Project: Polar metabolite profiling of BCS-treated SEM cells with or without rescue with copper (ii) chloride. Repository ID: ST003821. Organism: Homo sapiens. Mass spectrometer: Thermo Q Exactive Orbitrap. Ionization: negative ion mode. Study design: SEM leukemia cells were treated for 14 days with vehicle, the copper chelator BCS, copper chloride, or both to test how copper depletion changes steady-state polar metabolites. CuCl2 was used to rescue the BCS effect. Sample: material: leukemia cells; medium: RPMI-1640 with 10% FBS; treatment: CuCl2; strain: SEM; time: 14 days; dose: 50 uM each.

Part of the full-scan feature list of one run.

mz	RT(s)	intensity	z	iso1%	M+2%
141.019	640	2.7e5	-	-	-
282.034	640	2.2e5	-	-	-
221.013	640	2.2e5	-	-	-
203.020	640	2.0e5	-	-	-
293.069	640	2.0e5	-	-	-
215.033	640	2.0e5	-	-	-
393.012	640	2.0e5	-	-	-
239.077	640	1.7e5	-	-	-
228.052	640	1.7e5	-	-	-
205.053	640	1.5e5	-	-	-
405.068	640	1.4e5	-	-	-
369.031	640	1.3e5	-	-	-
116.983	640	1.3e5	-	-	-
375.057	640	1.2e5	-	-	-
353.090	640	1.2e5	-	-	-
225.062	640	1.1e5	-	-	-
360.011	640	1.0e5	-	-	-
377.017	641	9.0e5	1	17	-
407.084	641	6.5e5	1	22	-
395.027	641	5.5e5	1	14	-
280.978	641	3.3e5	-	-	-
307.067	641	2.4e5	-	-	-
394.032	641	1.6e5	-	-	-
177.004	641	1.4e6	-	-	-
351.038	641	9.7e5	1	12	-
221.030	641	7.7e5	-	-	-
349.022	641	5.5e5	-	-	-
362.006	641	5.1e5	-	-	-
376.021	641	2.4e5	-	-	-
376.998	641	2.2e5	-	-	-
333.047	641	1.8e5	-	-	-
159.030	641	1.8e5	-	-	-
398.980	641	1.7e5	-	-	-
179.063	641	1.6e5	-	-	-
219.049	641	1.5e5	-	-	-
143.035	641	1.4e5	-	-	-
348.026	641	1.4e5	-	-	-
178.993	641	1.2e5	-	-	-
243.015	641	1.2e5	-	-	-
279.981	641	1.1e5	-	-	-
